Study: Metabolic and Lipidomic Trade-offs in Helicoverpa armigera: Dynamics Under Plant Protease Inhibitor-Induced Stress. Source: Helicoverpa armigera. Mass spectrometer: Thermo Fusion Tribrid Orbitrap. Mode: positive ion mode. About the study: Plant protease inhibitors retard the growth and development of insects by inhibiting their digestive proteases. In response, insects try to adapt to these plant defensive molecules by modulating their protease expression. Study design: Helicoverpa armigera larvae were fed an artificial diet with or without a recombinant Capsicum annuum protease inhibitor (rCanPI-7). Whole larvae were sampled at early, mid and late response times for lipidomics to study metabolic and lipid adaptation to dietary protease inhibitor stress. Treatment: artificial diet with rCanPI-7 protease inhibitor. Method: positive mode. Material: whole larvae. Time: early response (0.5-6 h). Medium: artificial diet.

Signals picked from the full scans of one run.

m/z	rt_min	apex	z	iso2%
528.435	9.25	6.0e4	-	-
975.727	9.25	5.8e4	-	-
830.549	9.25	5.5e4	-	-
339.302	9.25	5.3e4	-	-
600.553	9.25	5.3e4	-	-
325.287	9.25	5.0e4	-	-
702.503	9.28	7.1e5	1	10
800.516	9.28	6.7e5	1	-
540.423	9.28	3.5e5	1	-
640.511	9.28	2.5e5	1	-
516.438	9.28	1.1e5	-	-
778.577	9.28	7.5e4	-	-
353.230	9.28	5.4e4	-	-
451.423	9.28	4.9e4	-	-
977.664	9.28	4.7e4	-	-
850.539	9.31	1.0e6	1	14
407.288	9.31	4.7e5	1	-
833.513	9.31	2.8e5	1	-
855.495	9.31	2.5e5	1	-
639.528	9.31	1.2e5	1	-
434.304	9.31	8.8e4	-	-
885.462	9.31	8.4e4	-	-
601.440	9.31	8.3e4	-	-
429.348	9.31	8.0e4	-	-
366.371	9.31	6.8e4	-	-
777.579	9.31	6.7e4	-	-
972.708	9.31	6.2e4	-	-
644.543	9.34	4.3e5	1	-
615.364	9.34	2.7e5	1	-
590.474	9.34	2.6e5	1	-
635.521	9.34	2.0e5	1	-
900.554	9.34	1.9e5	1	-
670.464	9.34	1.6e5	-	-
619.477	9.34	1.4e5	-	-
877.477	9.34	1.4e5	1	-
653.531	9.34	1.2e5	-	-
732.513	9.34	1.1e5	-	-
961.570	9.34	9.3e4	1	-
691.559	9.34	8.9e4	-	-
609.505	9.34	8.6e4	-	-
665.471	9.34	7.1e4	-	-
511.826	9.34	6.5e4	-	-
535.394	9.34	5.9e4	-	-
687.456	9.34	5.8e4	-	-
788.611	9.34	5.5e4	-	-
579.458	9.34	5.2e4	-	-
504.401	9.34	4.8e4	-	-
1039.466	9.34	4.6e4	-	-
963.684	9.34	4.5e4	-	-
631.477	9.37	2.9e5	1	-
584.485	9.37	2.6e5	1	-
640.546	9.37	8.1e4	-	-
724.486	9.37	6.7e4	-	-
698.589	9.37	5.5e4	-	-
414.428	9.37	4.8e4	-	-
261.219	9.37	4.7e4	-	-
368.386	9.40	6.7e5	1	-
881.510	9.40	3.5e5	1	16
859.528	9.40	2.9e5	1	-
691.487	9.40	1.8e5	1	-
903.492	9.40	1.8e5	1	-
971.478	9.40	9.7e4	-	-
990.661	9.40	9.0e4	-	-
421.326	9.40	7.2e4	-	-
578.508	9.40	6.4e4	-	-
715.534	9.40	5.6e4	-	-
661.524	9.43	8.1e5	1	-
395.386	9.43	7.4e5	1	-
647.482	9.43	7.4e5	1	-
615.495	9.43	6.4e5	1	9
822.557	9.43	4.4e5	1	-
642.527	9.43	3.8e5	1	-
417.368	9.43	2.1e5	1	-
697.568	9.43	1.9e5	1	-
671.462	9.43	1.6e5	1	-
379.257	9.43	1.2e5	-	-
482.526	9.43	7.5e4	-	-
465.140	9.43	6.6e4	-	-
538.443	9.43	6.5e4	-	-
564.458	9.43	5.5e4	-	-
727.505	9.43	5.4e4	-	-
439.423	9.43	5.3e4	-	-
428.382	9.43	5.0e4	-	-
650.532	9.47	5.9e5	1	-
766.533	9.47	5.0e5	1	12
622.500	9.47	2.0e5	1	-
621.443	9.47	1.7e5	1	-
763.493	9.47	7.4e4	-	-
689.430	9.47	7.3e4	-	-
558.457	9.47	5.8e4	-	-
647.533	9.47	5.7e4	-	-
543.399	9.47	5.7e4	-	-
298.244	9.47	5.3e4	-	-
322.293	9.47	5.1e4	-	-
535.432	9.47	5.1e4	-	-
638.532	9.47	5.1e4	-	-
713.515	9.47	5.1e4	-	-
587.425	9.47	4.8e4	-	-
678.563	9.47	4.6e4	-	-
554.474	9.47	4.5e4	-	-
691.534	9.50	5.8e5	1	-
695.506	9.50	4.4e5	1	-
621.516	9.50	3.4e5	1	-
614.481	9.50	2.4e5	-	-
622.537	9.50	1.8e5	1	-
615.435	9.50	1.4e5	1	-
731.550	9.50	7.8e4	-	-
448.412	9.50	7.0e4	-	-
686.471	9.53	5.7e5	1	-
616.417	9.53	2.1e5	1	-
794.528	9.53	1.7e5	1	-
599.391	9.53	7.7e4	-	-
708.454	9.53	7.3e4	-	-
808.509	9.53	7.2e4	-	-
828.549	9.53	6.2e4	-	-
620.505	9.53	5.9e4	-	-
698.472	9.53	5.4e4	-	-
613.479	9.56	3.4e5	-	-
767.479	9.56	1.6e5	-	-
976.739	9.56	1.6e5	1	-
981.695	9.56	9.0e4	-	-
761.586	9.56	5.6e4	-	-
565.479	9.56	5.6e4	-	-
423.272	9.56	4.9e4	-	-
762.523	9.59	9.1e5	1	8
631.489	9.59	7.7e5	1	-
750.500	9.59	3.1e5	1	-
482.490	9.59	2.2e5	1	-
818.586	9.59	1.9e5	1	-
614.568	9.59	1.6e5	1	-
771.512	9.59	1.5e5	-	-
561.446	9.59	5.9e4	-	-
506.417	9.62	1.2e6	1	-
784.507	9.62	1.1e6	1	14
788.539	9.62	1.1e6	1	13
782.565	9.62	1.1e6	-	-
648.516	9.62	1.0e6	1	-
472.384	9.62	4.3e5	-	-
786.597	9.62	4.0e5	-	-
523.433	9.62	3.0e5	1	-
405.272	9.62	3.0e5	-	-
446.117	9.62	2.9e5	-	-
412.412	9.62	2.8e5	-	-
740.518	9.62	2.7e5	-	-
669.445	9.62	2.7e5	1	-
545.414	9.62	2.6e5	-	-
605.472	9.62	2.5e5	1	-
627.456	9.62	2.5e5	1	-
603.456	9.62	2.4e5	1	-
599.500	9.62	2.4e5	1	-
573.484	9.62	2.3e5	-	-
511.374	9.62	2.3e5	-	-
804.596	9.62	2.2e5	-	-
806.489	9.62	2.1e5	-	-
745.497	9.62	2.0e5	1	-
470.360	9.62	1.8e5	-	-
595.429	9.62	1.4e5	-	-
758.492	9.62	1.4e5	-	-
746.558	9.62	1.4e5	-	-
613.620	9.62	1.3e5	-	-
527.346	9.62	1.3e5	-	-
693.538	9.62	1.1e5	-	-
828.471	9.62	1.1e5	-	-
491.426	9.62	1.1e5	-	-
334.301	9.62	8.7e4	-	-
337.271	9.62	8.3e4	-	-
652.533	9.62	8.0e4	-	-
685.508	9.65	1.1e6	1	-
512.469	9.65	9.9e5	-	-
512.536	9.65	4.8e5	-	-
540.459	9.65	4.2e5	-	-
629.472	9.65	3.7e5	1	-
703.534	9.65	3.0e5	1	-
793.494	9.65	2.6e5	1	-
512.543	9.65	2.6e5	-	-
515.959	9.65	2.5e5	-	-
707.490	9.65	2.5e5	-	-
509.076	9.65	2.2e5	-	-
533.453	9.65	2.0e5	-	-
489.311	9.65	1.6e5	2	-
534.448	9.65	1.5e5	-	-
533.428	9.65	1.5e5	-	-
572.434	9.65	1.1e5	-	-
684.479	9.65	9.7e4	-	-
434.394	9.65	9.5e4	-	-
336.324	9.65	7.5e4	-	-
452.392	9.65	7.5e4	-	-
733.506	9.68	3.7e5	1	-
785.538	9.68	1.5e5	1	-
550.452	9.68	9.1e4	-	-
521.453	9.68	5.7e4	-	-
716.546	9.68	5.6e4	-	-
762.502	9.71	9.8e5	1	13
713.491	9.71	5.8e5	-	-
1045.976	9.71	3.5e5	1	-
602.405	9.71	3.1e5	-	-
512.461	9.71	3.0e5	-	-
293.209	9.71	2.4e5	-	-
546.419	9.71	9.0e4	-	-
657.503	9.74	9.7e5	1	12
512.530	9.74	8.2e5	-	-
699.539	9.74	4.9e5	1	-
613.440	9.74	3.6e5	1	-
864.556	9.74	1.8e5	-	-
844.503	9.74	1.4e5	-	-
547.430	9.74	1.2e5	-	-
826.531	9.78	1.1e6	1	-
608.485	9.78	4.9e5	1	-
573.446	9.78	4.2e5	-	-
566.476	9.78	3.8e5	-	-
549.448	9.78	2.9e5	-	-
516.436	9.78	2.5e5	-	-
613.420	9.78	2.4e5	-	-
571.430	9.78	2.1e5	-	-
824.572	9.78	1.9e5	1	-
709.569	9.78	1.7e5	1	-
577.363	9.78	1.2e5	-	-
788.612	9.78	6.9e4	-	-
782.466	9.81	1.0e6	1	-
716.519	9.81	8.7e5	1	-
453.331	9.81	8.6e5	1	-
677.529	9.81	6.7e5	1	-
619.501	9.81	4.5e5	1	-
427.376	9.81	3.8e5	-	-
700.515	9.81	3.4e5	1	-
620.522	9.81	3.4e5	-	-
619.487	9.81	3.1e5	1	-
475.386	9.81	1.8e5	-	-
541.462	9.81	1.3e5	-	-
619.430	9.81	1.0e5	-	-
447.345	9.84	1.1e6	1	-
598.502	9.84	4.5e5	-	-
475.376	9.84	3.7e5	-	-
772.545	9.84	3.3e5	-	-
469.326	9.84	2.9e5	-	-
296.229	9.84	2.9e5	-	-
597.485	9.84	2.2e5	-	-
496.508	9.84	1.6e5	-	-
557.455	9.84	1.6e5	-	-
511.326	9.84	1.5e5	-	-
644.543	9.84	1.3e5	-	-
445.118	9.87	7.9e5	-	-
787.059	9.87	6.1e5	-	-
576.504	9.87	6.1e5	-	-
780.486	9.87	4.8e5	-	-
1182.272	9.87	4.2e5	1	-
788.072	9.87	4.0e5	-	-
672.574	9.87	3.9e5	-	-
1172.284	9.87	2.7e5	-	-
645.495	9.87	2.4e5	-	-
555.351	9.87	2.1e5	-	-
796.545	9.87	2.0e5	-	-
826.591	9.87	2.0e5	-	-
538.444	9.87	1.9e5	-	-
824.591	9.90	7.0e5	-	-
1181.314	9.90	3.1e5	2	-
938.509	9.90	2.6e5	-	-
1182.776	9.90	2.3e5	2	-
393.408	9.90	2.3e5	-	-
744.596	9.90	2.2e5	-	-
447.114	9.90	1.9e5	-	-
802.489	9.90	1.7e5	-	-
734.532	9.90	1.0e5	-	-
791.542	9.93	1.1e6	2	-
639.530	9.93	1.0e6	1	-
1192.308	9.93	5.9e5	2	-
596.513	9.93	5.7e5	-	-
614.535	9.93	5.3e5	-	-
857.513	9.93	4.5e5	1	-
202.077	9.93	4.5e5	-	-
860.493	9.93	4.4e5	-	-
431.385	9.93	4.0e5	-	-
678.505	9.93	2.8e5	-	-
663.453	9.93	2.7e5	-	-
789.525	9.93	2.2e5	-	-
203.085	9.93	2.1e5	-	-
765.511	9.93	1.8e5	-	-
978.759	9.93	1.8e5	-	-
444.403	9.93	1.6e5	-	-
963.591	9.93	1.5e5	-	-
305.268	9.93	1.5e5	-	-
764.557	9.93	1.4e5	-	-
701.495	9.96	4.3e5	-	-
774.133	9.96	3.1e5	-	-
1140.303	9.96	2.4e5	2	-
672.540	9.96	1.9e5	-	-
661.513	9.96	1.8e5	-	-
776.581	9.99	1.1e6	1	-
426.430	9.99	7.2e5	1	-
619.491	9.99	2.0e5	-	-
608.465	9.99	2.0e5	-	-
830.570	9.99	1.4e5	-	-
284.331	9.99	8.5e4	-	-
407.290	10.02	1.2e6	1	-
538.518	10.02	1.0e6	1	-
531.408	10.02	6.4e5	1	-
676.513	10.02	3.6e5	-	-
615.538	10.02	1.8e5	-	-
662.476	10.02	1.7e5	-	-
418.404	10.02	9.1e4	-	-
556.442	10.02	7.3e4	-	-
544.436	10.02	7.2e4	-	-
756.598	10.02	6.7e4	-	-
715.554	10.02	6.4e4	-	-
700.491	10.05	1.2e6	-	-
726.507	10.05	4.9e5	1	-
798.562	10.05	1.4e5	-	-
939.514	10.05	1.2e5	-	-
511.376	10.05	1.2e5	-	-
281.247	10.05	9.4e4	-	-
850.546	10.05	8.7e4	-	-
513.530	10.05	8.3e4	-	-
353.232	10.05	5.4e4	-	-
307.190	10.05	5.4e4	-	-
902.576	10.08	8.1e5	1	19
617.515	10.08	6.2e5	-	-
760.512	10.08	6.2e5	1	-
658.511	10.08	4.4e5	-	-
528.499	10.08	4.3e5	1	-
705.554	10.08	4.1e5	1	-
618.518	10.08	4.1e5	1	-
589.483	10.08	3.4e5	1	-
530.420	10.08	3.3e5	1	60
625.523	10.08	3.0e5	-	-
470.363	10.08	1.9e5	1	-
537.451	10.08	1.8e5	-	-
516.426	10.08	1.7e5	-	-
337.274	10.08	1.6e5	-	-
526.432	10.08	1.5e5	-	-
567.480	10.08	1.4e5	-	-
484.473	10.08	1.4e5	-	-
709.526	10.08	1.4e5	-	-
533.431	10.08	1.2e5	-	-
799.564	10.08	1.2e5	-	-
353.268	10.08	1.2e5	-	-
313.274	10.08	1.2e5	-	-
534.452	10.08	1.2e5	-	-
620.494	10.08	1.0e5	-	-
565.539	10.08	1.0e5	-	-
615.460	10.08	8.7e4	-	-
311.258	10.08	8.5e4	-	-
634.541	10.08	8.4e4	-	-
512.417	10.08	6.4e4	-	-
805.613	10.08	6.4e4	-	-
672.527	10.08	6.1e4	-	-
704.523	10.12	1.1e6	1	15
575.503	10.12	9.5e5	1	-
747.517	10.12	9.5e5	1	11
769.500	10.12	4.4e5	1	-
710.473	10.12	1.6e5	-	-
740.539	10.12	1.5e5	-	-
976.745	10.12	5.5e4	-	-
794.578	10.15	7.9e5	1	17
667.553	10.15	1.7e5	-	-
540.447	10.15	5.7e4	-	-
615.499	10.18	1.0e6	1	-
279.232	10.18	9.2e5	1	-
861.549	10.18	8.6e5	1	18
297.242	10.18	6.3e5	-	-
671.465	10.18	5.6e5	1	-
601.519	10.18	5.3e5	1	-
846.550	10.18	1.2e5	-	-
618.458	10.18	6.2e4	-	-
790.559	10.21	8.7e5	1	13
883.531	10.21	6.3e5	1	15
624.520	10.21	6.2e5	-	-
696.541	10.21	6.2e5	1	-
607.493	10.21	6.1e5	1	-
713.544	10.21	6.0e5	-	-
629.475	10.21	5.9e5	1	-
799.533	10.21	5.6e5	1	16
429.373	10.21	4.6e5	1	-
739.536	10.21	3.6e5	-	-
736.533	10.21	3.0e5	1	-
758.533	10.21	1.8e5	-	-
905.514	10.21	1.8e5	1	-
623.462	10.21	1.7e5	1	-
624.555	10.21	1.4e5	1	-
587.465	10.21	1.3e5	-	-
556.493	10.21	1.2e5	-	-
747.601	10.21	1.0e5	-	-
563.467	10.21	8.9e4	-	-
760.584	10.21	8.7e4	-	-
445.334	10.21	7.9e4	-	-
438.379	10.21	7.6e4	-	-
673.502	10.21	7.6e4	-	-
610.541	10.21	7.5e4	-	-
339.289	10.21	7.4e4	-	-
287.222	10.21	6.1e4	-	-
542.478	10.21	5.9e4	-	-
845.565	10.21	5.4e4	-	-
790.536	10.24	5.2e5	-	-
722.513	10.24	2.9e5	1	-
872.565	10.24	2.7e5	1	-
808.511	10.24	2.3e5	-	-
759.570	10.24	2.0e5	-	-
406.329	10.24	1.8e5	-	-
564.535	10.24	1.8e5	-	-
842.554	10.24	1.7e5	-	-
391.284	10.24	1.6e5	-	-
